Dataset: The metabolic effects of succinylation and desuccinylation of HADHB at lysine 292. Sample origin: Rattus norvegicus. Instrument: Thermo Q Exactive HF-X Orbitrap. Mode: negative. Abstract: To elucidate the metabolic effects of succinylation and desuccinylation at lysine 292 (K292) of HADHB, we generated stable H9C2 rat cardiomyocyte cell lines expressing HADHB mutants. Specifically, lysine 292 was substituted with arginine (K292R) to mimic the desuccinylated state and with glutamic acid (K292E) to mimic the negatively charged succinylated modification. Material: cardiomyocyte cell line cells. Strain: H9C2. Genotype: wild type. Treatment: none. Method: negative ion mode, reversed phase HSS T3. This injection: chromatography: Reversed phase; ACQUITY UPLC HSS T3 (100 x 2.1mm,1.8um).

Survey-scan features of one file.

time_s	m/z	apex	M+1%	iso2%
362	377.0122	4.3e6	-	-
362	282.2066	1.9e6	-	-
362	522.2346	1.6e6	-	-
362	131.0896	1.4e6	-	-
362	243.0622	1.1e6	-	-
363	204.1317	6.4e6	-	-
363	155.0256	5.8e6	-	-
363	309.1704	3.6e6	-	-
363	265.1650	3.4e6	-	-
363	239.1644	2.4e6	-	-
363	144.5641	2.0e6	-	-
363	244.0361	1.6e6	-	-
363	142.0194	1.4e6	-	-
363	229.2139	1.2e6	-	-
363	197.8075	1.1e6	-	-
363	484.2747	1.0e6	-	-
363	379.0118	9.6e5	-	-
363	868.6105	1.1e6	-	-
364	265.1444	3.7e6	-	-
364	647.3190	2.0e6	-	-
364	255.1596	1.5e6	-	-
364	247.1326	1.4e6	-	-
365	287.2222	2.5e6	-	-
365	155.0008	1.6e6	-	-
365	156.9899	1.6e6	-	-
365	169.0857	1.1e6	-	-
365	130.0496	9.1e5	-	-
365	320.0743	7.8e5	-	-
366	213.1491	6.5e6	-	-
366	194.1180	2.8e6	-	-
366	481.1640	1.5e6	-	-
366	356.2626	1.5e6	-	-
366	445.1851	1.2e6	-	-
366	474.6874	1.1e6	-	-
366	185.0811	9.3e5	-	-
366	117.0179	5.0e6	-	-
366	269.1209	4.4e6	17	-
366	207.1024	3.4e6	-	-
366	153.8676	3.0e6	-	-
366	229.1435	2.9e6	-	-
366	155.0702	2.1e6	-	-
366	203.1282	1.4e6	-	-
366	286.2098	1.3e6	-	-
366	221.0665	1.2e6	-	-
366	151.0614	1.1e6	-	-
366	117.0546	9.3e5	-	-
366	392.1199	9.3e5	-	-
366	137.0344	7.2e5	-	-
366	88.0110	6.5e5	-	-
367	211.0353	1.4e6	-	-
367	378.0127	1.0e6	-	-
367	142.0499	1.0e6	-	-
367	147.0287	8.1e5	-	-
368	201.1483	2.2e6	-	-
368	232.9745	9.3e5	-	-
369	221.1534	7.3e6	17	-
369	220.1462	3.8e6	-	-
369	283.1104	2.7e6	-	-
369	329.1524	2.3e6	-	-
369	234.9756	1.6e6	-	-
369	150.0108	1.6e6	-	-
369	239.0753	1.4e6	-	-
369	180.0659	1.3e6	-	-
369	868.5968	1.3e6	-	-
369	235.1336	1.3e6	-	-
369	620.2876	1.2e6	-	-
369	227.1282	1.1e6	-	-
369	329.2326	1.0e6	-	-
369	201.1121	7.8e5	-	-
369	281.1753	7.1e5	-	-
369	152.0015	5.8e5	-	-
369	789.6078	2.3e6	-	-
369	544.2653	2.2e6	41	-
369	622.3076	1.4e6	-	-
369	506.3237	1.1e6	-	-
369	767.5349	9.6e5	-	-
369	771.5109	7.2e5	-	-
369	144.0654	6.5e5	-	-
369	172.1051	6.3e5	-	-
369	738.5364	6.0e5	-	-
370	283.1910	3.0e6	22	-
370	547.2840	2.8e6	-	-
370	700.5315	1.6e6	-	-
370	159.9386	7.9e5	-	-
370	485.6820	7.2e5	-	-
370	768.5518	6.7e5	-	-
370	115.9194	6.5e5	-	-
370	212.1370	6.2e5	-	-
370	389.2901	5.9e5	-	-
370	97.0284	4.7e5	-	-
371	496.2693	5.8e6	-	-
371	490.2149	3.3e6	-	-
371	400.2289	2.5e6	-	-
371	329.1970	8.1e5	-	-
371	185.1538	8.0e5	-	-
371	249.1494	7.9e5	-	-
371	311.1860	7.0e5	-	-
371	282.2518	6.0e5	-	-
372	251.1643	3.4e6	20	-
372	176.1437	2.7e6	-	-
372	269.1756	1.5e6	-	-
372	239.0473	1.4e6	-	-
372	205.0712	1.1e6	-	-
372	323.1489	1.1e6	-	-
372	257.0801	1.1e6	-	-
372	270.2070	8.2e5	-	-
372	129.0909	8.0e5	-	-
372	542.2875	7.7e5	-	-
372	273.1714	7.2e5	-	-
372	141.0092	6.8e5	-	-
372	195.1382	5.6e5	-	-
372	225.0507	1.2e6	-	-
372	102.0550	7.8e5	-	-
372	277.0332	7.1e5	-	-
373	473.2199	3.8e6	34	-
373	191.1069	3.0e6	-	-
373	233.1030	2.5e6	-	-
373	583.3790	1.7e6	-	-
373	293.1239	1.4e6	-	-
373	286.2098	9.7e5	-	-
373	451.3018	7.3e5	-	-
373	141.0910	5.0e5	-	-
374	497.2674	1.8e6	-	-
374	351.1826	1.1e6	-	-
374	219.1388	9.9e5	-	-
374	220.1330	8.3e5	-	-
374	172.1416	7.6e5	-	-
375	259.0967	5.9e6	-	-
375	300.0258	3.2e6	-	-
375	395.2424	2.8e6	-	-
375	526.2932	2.2e6	-	-
375	208.0607	1.0e6	-	-
375	717.5247	6.7e5	-	-
375	789.6189	2.5e6	-	-
375	202.0084	1.3e6	-	-
375	293.6444	8.5e5	-	-
375	310.1472	7.8e5	-	-
375	343.2480	6.9e5	-	-
375	814.5618	6.7e5	-	-
375	130.0580	6.3e5	-	-
376	792.5714	5.4e6	44	-
376	301.1592	5.3e6	14	-
376	582.3750	4.6e6	-	-
376	200.0106	3.8e6	-	-
376	272.1681	2.0e6	-	-
376	737.5356	1.7e6	-	-
376	299.1857	1.4e6	-	-
376	601.3218	1.4e6	-	-
376	788.5354	1.2e6	52	-
376	779.5678	9.8e5	-	-
376	467.0628	9.4e5	-	-
376	205.1228	8.3e5	-	-
376	210.0766	7.5e5	-	-
376	733.5522	7.0e5	-	-
376	219.1023	6.3e5	-	-
376	173.1172	6.3e5	-	-
377	247.1325	7.1e6	18	-
377	194.0816	6.8e6	-	-
377	840.5777	3.9e6	47	-
377	621.3006	3.8e6	-	-
377	434.2131	3.7e6	35	-
377	846.6148	3.3e6	46	-
377	845.6093	3.1e6	-	-
377	716.5249	2.0e6	-	-
377	307.1548	1.9e6	-	-
377	279.1588	1.5e6	-	-
377	279.0908	1.3e6	-	-
377	701.5278	1.2e6	-	-
377	253.0746	1.0e6	-	-
377	263.1646	9.6e5	-	-
377	127.0755	8.2e5	-	-
377	761.4986	6.8e5	-	-
377	453.0100	6.8e5	-	-
377	479.2957	6.5e5	-	-
377	295.2634	6.2e5	-	-
378	211.0352	6.1e6	-	-
378	309.1704	5.1e6	18	-
378	436.3380	3.5e6	-	-
378	247.1699	2.9e6	-	-
378	843.5920	1.4e6	-	-
378	224.1654	1.1e6	-	-
378	620.2959	1.1e6	-	-
378	269.1378	8.4e5	-	-
378	431.2858	8.4e5	-	-
378	477.3129	7.9e5	-	-
378	823.6213	7.9e5	-	-
378	243.1951	4.1e6	-	-
378	817.5769	3.8e6	-	-
378	373.0434	2.3e6	35	-
378	687.5451	2.1e6	53	-
378	394.3046	2.0e6	-	-
378	857.5190	1.8e6	-	-
378	209.1181	1.4e6	-	-
378	243.0096	1.0e6	-	-
378	235.1338	8.4e5	-	-
378	225.0071	7.9e5	-	-
378	159.0292	7.4e5	-	-
379	87.0440	7.2e6	-	-
379	497.2728	1.4e6	-	-
379	832.6007	9.5e5	-	-
379	554.3471	7.5e5	-	-
379	152.9955	6.7e5	-	-
379	291.1602	5.6e5	-	-
379	84.6201	5.6e5	-	-
380	149.0596	5.6e6	-	-
380	343.2123	4.9e6	29	-
380	375.0233	2.5e6	-	-
380	804.5788	2.3e6	61	-
380	868.6109	2.2e6	-	-
380	247.0973	2.0e6	-	-
380	765.5405	1.7e6	-	-
380	736.5259	1.4e6	-	-
380	357.0127	1.1e6	-	-
380	225.0616	8.7e5	-	-
380	181.1223	8.5e5	-	-
380	802.5909	8.4e5	-	-
380	738.5363	7.0e5	-	-
380	201.9567	6.8e5	-	-
380	151.0250	6.8e5	-	-
380	172.1418	6.7e5	-	-
380	316.2574	6.1e5	-	-
381	842.5949	2.5e6	-	-
381	429.1918	2.5e6	-	-
381	580.3600	2.2e6	-	-
381	129.0373	1.0e6	-	-
381	343.2851	8.0e5	-	-
381	111.0074	6.5e5	-	-
381	816.5766	5.9e6	-	-
381	139.0392	5.4e6	-	-
381	424.2474	4.6e6	31	-
381	465.1682	3.5e6	-	-
381	450.2990	2.5e6	-	-
381	111.0803	2.4e6	-	-
381	789.6077	2.2e6	-	-
381	101.0597	1.8e6	-	-
381	201.1487	1.8e6	-	-
381	217.0865	1.7e6	-	-
381	467.1654	1.1e6	-	-
381	762.5148	7.9e5	-	-
382	452.2764	5.7e6	-	-
382	778.5634	1.7e6	-	-
382	725.5245	1.3e6	-	-
382	125.0961	1.2e6	-	-
383	242.1442	6.4e6	-	-
383	227.1640	5.9e6	-	-
383	723.5152	5.4e6	-	-
383	744.5523	2.6e6	-	-
383	885.5498	2.2e6	-	-
383	179.1072	2.1e6	-	-
383	726.5432	1.7e6	-	-
383	146.0448	1.1e6	-	-
383	188.9508	9.8e5	-	-
383	476.2782	9.6e5	-	-
383	130.5744	8.5e5	-	-
384	271.1905	4.8e6	17	-
384	217.1436	3.0e6	-	-
384	159.1349	2.2e6	-	-
384	248.0799	2.2e6	-	-
384	866.5949	2.1e6	-	-
384	767.5352	1.7e6	-	-
384	337.1651	1.5e6	-	-
384	721.5028	1.2e6	-	-
384	297.2423	1.1e6	-	-
384	764.6100	1.0e6	-	-
384	759.5735	8.3e5	-	-
384	114.0186	6.4e5	-	-
384	220.1628	4.1e6	-	-
384	571.3253	3.6e6	-	-
384	700.5313	2.8e6	-	-
384	329.1518	1.7e6	-	-
384	227.2008	1.5e6	-	-
384	550.3130	1.4e6	-	-
384	207.1390	1.2e6	-	-
384	832.6007	1.1e6	-	-
384	130.5696	9.9e5	-	-
384	243.0613	9.1e5	-	-
385	574.3481	6.7e6	-	-
385	435.2498	6.3e6	-	-
385	844.6074	5.7e6	-	-
385	359.0482	5.0e6	-	-
385	883.5313	3.3e6	64	-
385	751.5477	3.2e6	62	-
385	697.4657	3.0e6	-	-
385	766.5435	2.9e6	-	-
385	451.1704	2.8e6	-	-
385	742.5392	2.7e6	-	-
385	233.1174	2.1e6	-	-
385	511.2943	1.8e6	-	-
385	266.1481	1.2e6	-	-
385	638.1443	1.2e6	-	-
385	467.2763	1.1e6	-	-
385	506.3236	1.1e6	-	-
385	181.1223	8.5e5	-	-
385	448.2462	8.4e5	-	-
386	311.1847	6.8e6	20	-
386	819.5895	6.7e6	40	-
386	215.1643	2.7e6	-	-
386	536.2980	2.2e6	-	-
386	450.1769	2.0e6	-	-
386	249.1851	1.3e6	-	-
386	740.5226	1.3e6	-	-
386	265.1809	1.1e6	-	-
386	806.5845	1.1e6	-	-
386	99.0076	9.6e5	-	-
386	283.1546	9.4e5	-	-
386	834.5255	9.1e5	-	-
387	193.1590	2.3e6	-	-
387	290.1750	2.1e6	-	-
387	841.5834	1.3e6	-	-
387	447.0631	1.2e6	-	-
387	130.0496	1.1e6	-	-
387	171.0655	1.1e6	-	-
387	636.1501	9.3e5	-	-
387	225.0615	8.3e5	-	-
387	544.3065	7.2e6	34	-
387	600.3255	5.9e6	34	-
387	285.2066	5.7e6	24	-
387	178.1231	3.3e6	-	-
387	764.5386	3.0e6	-	-
387	777.5738	1.6e6	-	-
387	360.0473	1.6e6	-	-
387	436.2539	1.4e6	-	-
387	349.2148	1.4e6	-	-
387	576.3339	1.2e6	-	-
387	234.1488	1.2e6	-	-
387	701.5278	1.1e6	-	-
387	869.6007	1.0e6	-	-
387	794.5480	9.3e5	-	-
387	858.5171	8.0e5	-	-
388	466.3287	6.0e6	27	-
388	255.1967	5.3e6	-	-
388	78.9581	2.6e6	-	-
388	242.0817	2.5e6	-	-
388	161.0594	2.3e6	-	-
388	548.2952	1.8e6	-	-
388	425.0512	1.4e6	-	-
388	502.2936	1.2e6	-	-
388	267.1955	1.2e6	-	-
388	623.3170	1.1e6	-	-
388	243.0096	1.1e6	-	-
388	421.3679	1.0e6	-	-
388	129.0908	6.8e5	-	-
389	771.5109	1.0e6	-	-
389	602.1854	9.2e5	-	-
389	390.0770	8.8e5	-	-
389	391.0747	7.1e5	-	-
390	474.2597	2.1e6	-	-
390	353.1802	2.0e6	-	-
390	247.2182	1.9e6	-	-
390	576.3267	1.6e6	-	-
390	736.5259	1.6e6	-	-
390	253.2171	1.5e6	-	-
390	768.5517	1.5e6	-	-
390	327.2169	1.3e6	-	-
390	269.2484	1.3e6	-	-
390	92.9268	1.0e6	-	-
390	149.0087	1.0e6	-	-
390	199.1692	9.4e5	-	-
390	233.1041	9.4e5	-	-
390	702.5362	6.1e5	-	-
390	572.2979	3.2e6	-	-
390	776.5611	3.2e6	-	-
390	554.3390	2.7e6	-	-
390	408.2507	2.1e6	-	-
390	398.2646	1.5e6	-	-
390	146.0363	1.5e6	-	-
390	267.1602	1.4e6	-	-
390	98.0236	9.2e5	-	-
390	717.5247	8.3e5	-	-
391	278.1878	5.1e6	-	-
391	197.0959	1.9e6	-	-
391	242.2129	1.1e6	-	-
391	610.2449	9.6e5	-	-
391	181.1589	9.6e5	-	-
392	225.1486	4.6e6	-	-
392	167.0195	1.7e6	-	-
392	365.2665	1.7e6	-	-
392	280.1856	1.6e6	-	-
392	277.1446	1.3e6	-	-
392	315.1767	1.2e6	-	-
392	125.0233	5.5e5	-	-
393	263.1647	3.9e6	-	-
393	253.1434	2.6e6	-	-
393	389.0748	2.4e6	-	-
393	617.2722	2.2e6	26	-
393	413.1970	2.1e6	28	-
393	235.1690	1.9e6	-	-
393	530.2826	1.4e6	-	-
393	805.5772	1.2e6	-	-
393	526.4818	1.1e6	-	-
393	112.9980	6.8e5	-	-
393	400.2511	6.4e5	-	-
393	190.9476	6.2e5	-	-
393	528.2803	3.0e6	-	-
393	225.0507	1.2e6	-	-
394	438.2663	2.6e6	-	-
394	208.0974	2.0e6	-	-
394	482.3103	1.3e6	-	-
394	253.1805	9.7e5	-	-
395	888.6293	3.8e6	-	-
